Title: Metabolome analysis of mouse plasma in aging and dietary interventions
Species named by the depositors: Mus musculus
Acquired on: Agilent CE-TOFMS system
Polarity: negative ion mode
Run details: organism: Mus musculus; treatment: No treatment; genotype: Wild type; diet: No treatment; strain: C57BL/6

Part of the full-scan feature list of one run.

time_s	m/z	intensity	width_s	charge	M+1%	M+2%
6	120.855	2.7e3	3	-	-	-
6	121.720	1.4e3	3	-	-	-
7	60.500	3.9e3	3	-	-	-
8	60.917	2.8e3	7	-	-	-
9	91.004	6.2e3	440	-	-	-
9	61.481	1.9e3	5	-	-	-
10	60.676	3.3e3	4	-	-	-
10	61.705	1.6e3	5	-	-	-
10	118.970	1.7e3	7	-	-	-
10	62.223	1.3e3	6	-	-	-
11	58.873	4.0e3	4	-	-	-
11	118.640	1.7e3	5	-	-	-
12	77.996	4.6e3	3	-	-	-
13	118.933	1.8e3	6	-	-	-
13	118.678	1.7e3	7	-	-	-
13	121.637	1.5e3	3	-	-	-
14	120.440	4.2e3	5	-	-	-
14	194.988	2.9e3	5	-	-	-
14	124.039	3.9e3	24	-	-	-
15	121.547	1.6e3	5	-	-	-
16	58.909	4.1e3	3	-	-	-
16	92.291	3.4e3	7	-	-	-
16	134.047	2.3e3	6	-	-	-
16	118.197	1.9e3	7	-	-	-
16	58.825	4.2e3	6	-	-	-
16	60.518	3.8e3	5	-	-	-
16	60.663	3.2e3	9	-	-	-
16	92.419	2.4e3	4	-	-	-
16	61.208	2.2e3	3	-	-	-
16	61.577	1.6e3	4	-	-	-
16	121.669	1.6e3	5	-	-	-
16	344.982	1.4e3	7	-	-	-
17	121.630	1.6e3	4	-	-	-
18	118.267	2.0e3	11	-	-	-
18	72.994	1.5e3	18	-	-	-
18	61.952	1.4e3	7	-	-	-
18	61.901	1.4e3	3	-	-	-
19	118.773	1.6e3	6	-	-	-
20	119.897	7.2e3	7	-	-	-
20	120.830	2.7e3	9	-	-	-
20	122.036	2.6e3	7	-	-	-
20	118.349	1.9e3	6	-	-	-
21	92.313	3.3e3	3	-	-	-
21	344.976	1.5e3	21	-	-	-
22	61.590	1.7e3	9	-	-	-
22	120.548	3.8e3	5	-	-	-
22	61.190	2.3e3	3	-	-	-
22	121.380	2.0e3	9	-	-	-
22	61.509	1.7e3	5	-	-	-
24	194.993	3.0e3	8	-	-	-
24	61.121	2.7e3	6	-	-	-
24	60.835	2.8e3	9	-	-	-
24	123.988	2.6e3	3	-	-	-
25	62.066	1.5e3	12	-	-	-
26	60.166	6.7e3	5	-	-	-
26	121.265	2.2e3	7	-	-	-
26	61.746	1.5e3	5	-	-	-
26	118.394	2.0e3	5	-	-	-
27	58.856	4.1e3	8	-	-	-
27	92.313	3.3e3	5	-	-	-
27	134.043	2.7e3	14	-	-	-
28	58.941	4.6e3	12	-	-	-
28	118.355	2.0e3	8	-	-	-
28	118.317	1.9e3	5	-	-	-
28	61.719	1.4e3	5	-	-	-
28	61.947	1.3e3	7	-	-	-
29	58.909	4.5e3	9	-	-	-
29	60.419	4.5e3	9	-	-	-
29	118.976	1.7e3	6	-	-	-
29	77.024	1.3e3	19	-	-	-
30	58.878	4.0e3	5	-	-	-
30	120.990	2.4e3	5	-	-	-
30	294.981	2.1e3	29	-	-	-
31	120.172	7.3e3	27	-	-	-
31	123.988	2.6e3	12	-	-	-
32	60.359	5.0e3	4	-	-	-
32	118.514	1.8e3	10	-	-	-
32	60.799	2.9e3	6	-	-	-
32	123.993	2.3e3	7	-	-	-
32	61.499	1.8e3	8	-	-	-
33	121.476	1.7e3	6	-	-	-
33	121.842	1.3e3	6	-	-	-
34	121.880	1.4e3	5	-	-	-
34	61.582	1.7e3	6	-	-	-
34	121.803	1.5e3	10	-	-	-
35	58.592	3.4e3	6	-	-	-
35	61.929	1.4e3	6	-	-	-
36	121.726	1.4e3	5	-	-	-
36	94.995	1.4e3	5	-	-	-
36	60.944	2.5e3	16	-	-	-
36	62.162	1.3e3	12	-	-	-
37	59.949	7.3e3	9	-	-	-
37	120.599	3.4e3	5	-	-	-
37	60.935	2.7e3	5	-	-	-
38	118.881	1.5e3	7	-	-	-
39	92.503	2.0e3	7	-	-	-
39	344.982	1.3e3	4	-	-	-
40	120.996	2.4e3	7	-	-	-
40	60.148	6.8e3	11	-	-	-
40	120.676	3.2e3	5	-	-	-
40	134.043	2.8e3	73	-	-	-
42	60.283	5.5e3	5	-	-	-
42	120.331	5.1e3	8	-	-	-
42	61.495	1.9e3	10	-	-	-
42	61.112	2.7e3	5	-	-	-
42	92.402	2.6e3	7	-	-	-
42	61.326	2.1e3	11	-	-	-
42	118.222	2.0e3	7	-	-	-
42	344.976	1.5e3	15	-	-	-
43	121.380	1.8e3	7	-	-	-
43	61.805	1.4e3	6	-	-	-
44	60.166	6.9e3	21	-	-	-
44	120.554	3.7e3	3	-	-	-
44	120.682	3.0e3	7	-	-	-
44	120.766	2.9e3	8	-	-	-
44	65.998	1.4e3	11	-	-	-
44	92.357	3.1e3	4	-	-	-
44	92.514	2.1e3	5	-	-	-
44	61.545	1.6e3	4	-	-	-
45	61.226	2.1e3	9	-	-	-
45	61.290	2.1e3	6	-	-	-
45	92.548	1.8e3	5	-	-	-
45	121.970	1.3e3	5	-	-	-
46	73.028	1.3e3	12	-	-	-
46	60.772	2.9e3	5	-	-	-
46	118.311	2.0e3	5	-	-	-
47	60.184	6.6e3	41	-	-	-
48	121.688	1.5e3	5	-	-	-
48	59.958	7.1e3	7	-	-	-
49	61.190	2.2e3	5	-	-	-
50	60.428	4.2e3	5	-	-	-
50	294.981	2.2e3	53	-	-	-
50	118.400	1.9e3	7	-	-	-
50	121.906	1.3e3	9	-	-	-
51	120.389	4.3e3	5	-	-	-
51	58.735	4.2e3	5	-	-	-
51	194.993	3.3e3	10	-	-	-
51	118.229	2.1e3	7	-	-	-
52	121.226	2.2e3	4	-	-	-
52	118.933	1.7e3	3	-	-	-
52	96.973	1.8e3	66	-	-	-
53	60.522	3.9e3	8	-	-	-
54	118.071	1.9e3	5	-	-	-
54	118.887	1.6e3	7	-	-	-
54	66.003	1.3e3	7	-	-	-
55	60.166	6.7e3	9	-	-	-
55	60.962	2.3e3	7	-	-	-
56	58.713	4.3e3	9	-	-	-
56	58.620	3.7e3	3	-	-	-
56	60.944	2.5e3	4	-	-	-
56	120.919	2.4e3	5	-	-	-
56	118.678	1.7e3	8	-	-	-
57	60.636	3.3e3	6	-	-	-
57	121.367	1.9e3	5	-	-	-
58	61.719	1.4e3	6	-	-	-
59	124.039	3.9e3	29	-	-	-
59	61.089	3.1e3	13	-	-	-
59	62.030	2.6e3	5	-	-	-
60	94.992	1.7e3	36	-	-	-
61	60.817	3.1e3	8	-	-	-
62	120.472	4.1e3	10	-	-	-
62	60.550	4.0e3	8	-	-	-
62	61.431	1.8e3	5	-	-	-
63	120.408	4.2e3	5	-	-	-
63	60.926	2.5e3	6	-	-	-
64	77.997	5.0e3	128	-	-	-
64	120.574	3.5e3	7	-	-	-
64	91.035	2.2e3	4	-	-	-
65	344.976	1.4e3	7	-	-	-
66	121.464	1.8e3	4	-	-	-
66	121.553	1.7e3	6	-	-	-
66	121.951	1.3e3	5	-	-	-
66	92.229	4.2e3	6	-	-	-
67	58.856	4.0e3	9	-	-	-
67	61.094	3.1e3	13	-	-	-
67	61.363	2.0e3	6	-	-	-
68	58.971	4.4e3	9	-	-	-
68	58.937	4.3e3	6	-	-	-
68	58.731	4.1e3	5	-	-	-
68	122.045	2.7e3	4	-	-	-
68	123.988	2.2e3	4	-	-	-
68	94.991	1.6e3	6	-	-	-
69	118.964	1.8e3	3	-	-	-
69	61.846	1.4e3	5	-	-	-
70	60.166	6.7e3	10	-	-	-
70	60.822	2.7e3	3	-	-	-
72	92.346	3.0e3	5	-	-	-
73	117.958	1.6e3	6	-	-	-
74	58.758	3.9e3	5	-	-	-
74	120.536	3.7e3	5	-	-	-
74	120.977	2.4e3	6	-	-	-
74	118.647	1.7e3	5	-	-	-
74	92.716	1.3e3	9	-	-	-
75	124.039	3.5e3	25	-	-	-
75	92.313	3.4e3	15	-	-	-
75	118.970	1.7e3	7	-	-	-
75	61.819	1.4e3	4	-	-	-
76	121.444	1.9e3	7	-	-	-
76	61.554	1.7e3	7	-	-	-
76	120.382	4.5e3	6	-	-	-
